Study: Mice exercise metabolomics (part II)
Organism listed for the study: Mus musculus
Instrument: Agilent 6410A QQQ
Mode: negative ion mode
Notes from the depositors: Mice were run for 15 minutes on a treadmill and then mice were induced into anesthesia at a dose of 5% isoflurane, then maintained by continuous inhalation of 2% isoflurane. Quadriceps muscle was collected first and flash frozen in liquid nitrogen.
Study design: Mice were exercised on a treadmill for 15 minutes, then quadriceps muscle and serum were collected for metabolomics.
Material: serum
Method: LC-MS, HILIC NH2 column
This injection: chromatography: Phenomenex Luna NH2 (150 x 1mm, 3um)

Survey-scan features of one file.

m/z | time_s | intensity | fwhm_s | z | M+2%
259.926 | 1218 | 1.1e3 | 18 | - | -
325.026 | 1218 | 1.1e3 | 8 | - | -
216.924 | 1219 | 9.9e2 | 16 | - | -
352.863 | 1220 | 1.0e3 | 74 | - | -
171.143 | 1220 | 9.1e2 | 57 | - | -
294.897 | 1220 | 8.1e2 | 26 | - | -
339.042 | 1220 | 7.4e2 | 17 | - | -
98.956 | 1221 | 1.5e3 | 38 | - | -
195.038 | 1221 | 1.1e3 | 53 | - | -
115.082 | 1222 | 9.0e2 | 15 | - | -
372.977 | 1222 | 8.1e2 | 10 | - | -
196.912 | 1223 | 1.6e3 | 50 | - | -
289.917 | 1225 | 8.3e2 | 36 | - | -
256.242 | 1225 | 7.8e2 | 20 | - | -
287.916 | 1226 | 1.6e3 | 9 | - | -
248.977 | 1226 | 1.6e3 | 18 | - | -
138.977 | 1226 | 9.9e2 | 12 | - | -
237.095 | 1226 | 7.4e2 | 6 | - | -
126.909 | 1227 | 1.0e3 | 81 | - | -
325.032 | 1227 | 9.0e2 | 17 | - | -
294.895 | 1228 | 1.1e3 | 28 | - | -
487.282 | 1228 | 7.9e2 | 10 | - | -
216.922 | 1228 | 7.5e2 | 15 | - | -
174.065 | 1229 | 1.2e3 | 33 | - | -
275.113 | 1229 | 8.3e2 | 41 | - | -
293.896 | 1230 | 1.0e3 | 31 | - | -
261.137 | 1230 | 7.9e2 | 16 | - | -
193.060 | 1231 | 1.7e3 | 88 | - | -
398.864 | 1231 | 8.0e2 | 8 | - | -
290.910 | 1231 | 7.7e2 | 15 | - | -
173.082 | 1232 | 1.2e3 | 39 | - | -
197.042 | 1232 | 1.2e3 | 15 | - | -
165.030 | 1232 | 1.2e3 | 9 | - | -
138.979 | 1232 | 9.8e2 | 4 | - | -
416.273 | 1232 | 8.4e2 | 66 | - | -
191.026 | 1234 | 1.3e3 | 79 | - | -
270.939 | 1234 | 8.3e2 | 9 | - | -
423.278 | 1235 | 1.0e3 | 52 | - | -
325.023 | 1235 | 9.1e2 | 13 | - | -
237.097 | 1235 | 7.5e2 | 34 | - | -
216.927 | 1236 | 9.1e2 | 8 | - | -
294.899 | 1236 | 8.6e2 | 9 | - | -
407.280 | 1237 | 9.1e2 | 52 | - | -
248.978 | 1238 | 1.8e3 | 35 | - | -
253.023 | 1238 | 1.3e3 | 15 | - | -
209.071 | 1238 | 1.1e3 | 13 | - | -
254.909 | 1238 | 9.7e2 | 11 | - | -
230.922 | 1239 | 1.2e3 | 53 | - | -
249.045 | 1239 | 9.9e2 | 9 | - | -
141.019 | 1240 | 1.2e3 | 7 | - | -
442.873 | 1240 | 9.3e2 | 50 | - | -
260.925 | 1240 | 8.3e2 | 39 | - | -
138.975 | 1241 | 1.0e3 | 6 | - | -
267.069 | 1241 | 1.0e3 | 30 | - | -
487.290 | 1241 | 8.3e2 | 21 | - | -
138.978 | 1242 | 1.0e3 | 11 | - | -
274.889 | 1243 | 1.2e3 | 23 | - | -
314.912 | 1243 | 1.2e3 | 24 | - | -
249.040 | 1243 | 1.1e3 | 16 | - | -
332.915 | 1244 | 7.4e2 | 59 | - | -
272.889 | 1246 | 1.9e3 | 89 | - | -
289.916 | 1247 | 9.6e2 | 43 | - | -
174.062 | 1247 | 9.3e2 | 11 | - | -
397.874 | 1248 | 8.2e2 | 11 | - | -
318.891 | 1248 | 8.0e2 | 54 | - | -
290.906 | 1250 | 7.6e2 | 11 | - | -
188.947 | 1251 | 8.9e2 | 29 | - | -
198.964 | 1253 | 1.1e3 | 13 | - | -
249.043 | 1253 | 9.9e2 | 8 | - | -
414.880 | 1254 | 9.5e2 | 63 | - | -
398.871 | 1254 | 7.6e2 | 34 | - | -
253.027 | 1255 | 1.3e3 | 6 | - | -
311.914 | 1255 | 1.0e3 | 6 | - | -
129.095 | 1255 | 7.8e2 | 24 | - | -
1031.979 | 1257 | 1.2e3 | 174 | - | -
275.109 | 1257 | 9.8e2 | 12 | - | -
313.917 | 1257 | 8.5e2 | 56 | - | -
276.937 | 1257 | 7.8e2 | 17 | - | -
434.299 | 1257 | 7.3e2 | 73 | - | -
177.045 | 1258 | 1.4e3 | 46 | - | -
806.991 | 1258 | 1.0e3 | 94 | - | -
958.974 | 1258 | 8.7e2 | 32 | - | -
176.987 | 1259 | 1.7e3 | 109 | - | -
285.052 | 1259 | 1.4e3 | 63 | - | -
447.278 | 1259 | 8.2e2 | 87 | - | -
318.891 | 1259 | 7.6e2 | 9 | - | -
209.940 | 1260 | 1.6e3 | 86 | - | -
143.112 | 1260 | 1.2e3 | 35 | - | -
380.907 | 1261 | 1.1e3 | 60 | - | -
249.039 | 1261 | 8.8e2 | 5 | - | -
370.875 | 1261 | 7.7e2 | 15 | - | -
197.044 | 1263 | 1.2e3 | 19 | - | -
133.004 | 1264 | 8.3e2 | 36 | - | -
267.071 | 1266 | 8.3e2 | 13 | - | -
214.921 | 1267 | 1.8e3 | 116 | - | -
138.977 | 1267 | 1.0e3 | 21 | - | -
423.279 | 1267 | 8.0e2 | 82 | - | -
256.241 | 1267 | 7.9e2 | 38 | - | -
193.063 | 1268 | 1.4e3 | 13 | - | -
192.910 | 1268 | 7.6e2 | 17 | - | -
